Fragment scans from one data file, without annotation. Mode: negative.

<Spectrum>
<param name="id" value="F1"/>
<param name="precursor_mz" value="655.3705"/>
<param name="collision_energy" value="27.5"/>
<moz>59.012 89.023 97.064 101.023 123.080 125.096 141.015 187.097 249.186 405.176 423.188 655.371</moz>
<i>195 48 138 55 56 948 44 758 190 49 237 1000</i>
</Spectrum>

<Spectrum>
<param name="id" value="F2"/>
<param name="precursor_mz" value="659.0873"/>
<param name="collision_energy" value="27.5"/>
<moz>133.028 151.003 284.033 285.041 307.022 483.055 659.087</moz>
<i>55 54 194 1000 136 444 327</i>
</Spectrum>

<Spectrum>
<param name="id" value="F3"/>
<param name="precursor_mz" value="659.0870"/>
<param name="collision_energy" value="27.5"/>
<moz>133.028 151.003 284.033 285.041 307.023 483.055 659.088</moz>
<i>48 56 202 1000 158 475 336</i>
</Spectrum>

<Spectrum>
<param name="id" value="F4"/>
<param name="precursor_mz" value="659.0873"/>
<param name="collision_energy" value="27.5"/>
<moz>133.028 151.003 284.033 285.041 307.022 483.054 659.087</moz>
<i>46 53 218 1000 155 489 380</i>
</Spectrum>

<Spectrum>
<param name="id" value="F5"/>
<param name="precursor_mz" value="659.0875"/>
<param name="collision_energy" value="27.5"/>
<moz>133.028 151.002 284.033 285.041 307.023 483.055 659.087</moz>
<i>58 54 152 1000 91 390 320</i>
</Spectrum>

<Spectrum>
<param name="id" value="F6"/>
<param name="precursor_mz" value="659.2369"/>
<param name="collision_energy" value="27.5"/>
<moz>106.065 134.060 152.071 160.039 162.055 241.098 253.098 267.114 269.130 295.109 313.120 458.172 474.167 475.170</moz>
<i>170 465 53 120 70 46 63 66 70 61 541 59 1000 55</i>
</Spectrum>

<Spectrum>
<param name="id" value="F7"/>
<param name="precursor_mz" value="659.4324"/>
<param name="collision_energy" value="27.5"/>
<moz>59.012</moz>
<i>1000</i>
</Spectrum>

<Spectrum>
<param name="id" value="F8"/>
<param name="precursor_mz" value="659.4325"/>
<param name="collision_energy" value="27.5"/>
<moz>59.012</moz>
<i>1000</i>
</Spectrum>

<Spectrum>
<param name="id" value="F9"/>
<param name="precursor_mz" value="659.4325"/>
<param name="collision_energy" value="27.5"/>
<moz>59.012</moz>
<i>1000</i>
</Spectrum>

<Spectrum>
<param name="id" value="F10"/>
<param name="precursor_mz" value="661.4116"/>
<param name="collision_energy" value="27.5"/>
<moz>80.026 163.112 165.127 189.129 217.159 271.207 315.197</moz>
<i>53 170 83 74 264 264 1000</i>
</Spectrum>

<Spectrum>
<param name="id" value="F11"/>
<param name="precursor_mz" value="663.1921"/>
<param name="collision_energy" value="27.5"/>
<moz>59.012 71.012 81.033 96.959 123.044 229.087 251.068 277.048 295.059 457.112 581.188 582.190 603.171</moz>
<i>48 44 134 51 584 956 115 108 56 69 1000 65 250</i>
</Spectrum>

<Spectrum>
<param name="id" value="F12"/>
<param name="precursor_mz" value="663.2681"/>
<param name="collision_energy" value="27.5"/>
<moz>94.028 120.081 122.060 134.060 138.055 152.071 253.135 400.203 432.192 444.192 462.204 583.256 601.267 619.278</moz>
<i>534 947 380 680 296 429 857 331 281 243 700 238 1000 964</i>
</Spectrum>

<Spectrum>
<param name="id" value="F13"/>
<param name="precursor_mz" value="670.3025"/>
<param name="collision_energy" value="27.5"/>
<moz>58.028 74.023 86.023 99.055 128.034 143.045 160.006 179.045 210.088 254.078 272.090 288.066 306.077 670.301</moz>
<i>84 174 65 178 510 737 179 164 155 188 341 83 1000 332</i>
</Spectrum>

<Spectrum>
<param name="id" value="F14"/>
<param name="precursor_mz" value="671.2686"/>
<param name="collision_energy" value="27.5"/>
<moz>68.949 73.018 78.957 80.084 225.005 329.985 671.267</moz>
<i>95 74 85 75 89 86 1000</i>
</Spectrum>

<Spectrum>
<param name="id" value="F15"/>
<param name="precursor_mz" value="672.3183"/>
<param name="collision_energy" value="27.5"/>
<moz>58.028 74.023 96.959 99.055 128.034 143.045 160.006 179.045 210.088 254.078 272.089 288.067 306.077 672.316</moz>
<i>64 144 178 119 403 553 135 129 87 145 256 89 1000 81</i>
</Spectrum>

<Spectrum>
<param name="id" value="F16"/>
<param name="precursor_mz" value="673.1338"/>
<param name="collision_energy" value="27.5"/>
<moz>59.012 121.028 369.922 436.430</moz>
<i>497 1000 673 614</i>
</Spectrum>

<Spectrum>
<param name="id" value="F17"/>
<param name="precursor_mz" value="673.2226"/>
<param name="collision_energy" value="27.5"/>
<moz>86.023 120.011 127.086 128.034 145.028 153.066 171.076 231.044 249.055</moz>
<i>99 102 114 1000 122 67 346 78 734</i>
</Spectrum>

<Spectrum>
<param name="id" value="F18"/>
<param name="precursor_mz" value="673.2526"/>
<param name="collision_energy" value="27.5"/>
<moz>134.060 150.055 229.098 301.119 317.115 319.131 567.226 579.226 597.236 611.214 623.215 641.226 655.242 673.252</moz>
<i>279 513 272 234 303 844 203 368 357 242 398 1000 222 336</i>
</Spectrum>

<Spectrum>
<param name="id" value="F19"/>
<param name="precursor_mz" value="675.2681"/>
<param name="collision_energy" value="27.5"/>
<moz>59.012 122.060 134.060 136.040 136.075 150.055 229.098 230.120 257.093 273.125 317.114 335.125 502.160 534.189</moz>
<i>48 125 109 56 132 122 181 127 75 262 242 1000 58 108</i>
</Spectrum>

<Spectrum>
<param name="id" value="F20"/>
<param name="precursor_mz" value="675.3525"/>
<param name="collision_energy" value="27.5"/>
<moz>59.012 153.026 211.072 270.184 328.116</moz>
<i>1000 107 118 139 128</i>
</Spectrum>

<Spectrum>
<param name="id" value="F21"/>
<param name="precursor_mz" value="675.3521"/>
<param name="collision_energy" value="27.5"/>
<moz>59.013 65.004 171.102 249.189 421.741 465.248</moz>
<i>1000 230 489 441 341 331</i>
</Spectrum>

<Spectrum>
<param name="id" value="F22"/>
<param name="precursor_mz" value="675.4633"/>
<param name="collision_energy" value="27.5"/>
<moz>59.012 299.202</moz>
<i>193 1000</i>
</Spectrum>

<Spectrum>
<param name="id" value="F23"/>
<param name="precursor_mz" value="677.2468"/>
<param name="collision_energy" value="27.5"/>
<moz>94.029 120.081 122.060 138.055 166.050 238.112 253.134 267.115 335.126 432.193 476.184 573.237 615.250 633.255</moz>
<i>331 644 924 173 265 241 517 188 224 310 307 624 274 1000</i>
</Spectrum>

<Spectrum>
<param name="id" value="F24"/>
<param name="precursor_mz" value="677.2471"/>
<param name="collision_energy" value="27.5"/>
<moz>59.012 122.060 201.103 213.103 229.098 229.133 239.119 301.120 313.119 319.130 335.125 603.246 615.247 633.257</moz>
<i>96 143 215 94 292 110 118 268 104 1000 135 291 655 575</i>
</Spectrum>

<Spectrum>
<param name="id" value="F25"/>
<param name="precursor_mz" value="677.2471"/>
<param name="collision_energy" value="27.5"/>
<moz>59.012 120.044 122.060 201.103 213.103 229.098 229.134 239.119 301.120 313.120 319.130 603.247 615.246 633.257</moz>
<i>70 82 106 164 88 238 96 102 244 95 1000 264 645 521</i>
</Spectrum>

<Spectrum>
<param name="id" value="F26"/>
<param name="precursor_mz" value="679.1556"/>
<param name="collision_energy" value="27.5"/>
<moz>96.959</moz>
<i>1000</i>
</Spectrum>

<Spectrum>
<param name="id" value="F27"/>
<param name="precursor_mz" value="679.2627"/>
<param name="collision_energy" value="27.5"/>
<moz>138.055 201.103 229.098 255.114 301.117 319.130 448.187 492.179 585.238 603.247 629.226 647.237 661.250 679.263</moz>
<i>598 213 244 216 240 1000 286 217 277 317 561 516 280 667</i>
</Spectrum>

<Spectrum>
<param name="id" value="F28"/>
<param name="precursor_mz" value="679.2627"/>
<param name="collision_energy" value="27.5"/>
<moz>138.055 201.103 229.098 255.114 301.117 319.130 448.187 492.179 585.238 603.247 629.226 647.237 661.250 679.263</moz>
<i>598 213 244 216 240 1000 286 217 277 317 561 516 280 667</i>
</Spectrum>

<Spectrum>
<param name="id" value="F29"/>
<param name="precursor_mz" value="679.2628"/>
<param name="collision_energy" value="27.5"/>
<moz>94.028 120.044 120.081 138.055 150.055 238.111 253.135 460.188 478.199 557.241 575.252 599.251 617.262 635.273</moz>
<i>559 542 1000 642 529 356 974 540 479 542 439 418 903 913</i>
</Spectrum>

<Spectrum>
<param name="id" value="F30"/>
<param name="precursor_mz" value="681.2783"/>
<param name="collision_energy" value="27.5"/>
<moz>94.028 120.081 123.031 138.055 278.107 292.122 293.129 388.167 527.229 571.220 603.246 613.228 631.242 663.268</moz>
<i>141 165 88 1000 76 93 134 86 85 478 249 117 155 88</i>
</Spectrum>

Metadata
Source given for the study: Marchantia polymorpha
Instrument: Q Exactive
Study: Reference metabolome of Marchantia polymorpha, several tissues, redundant spectra removed
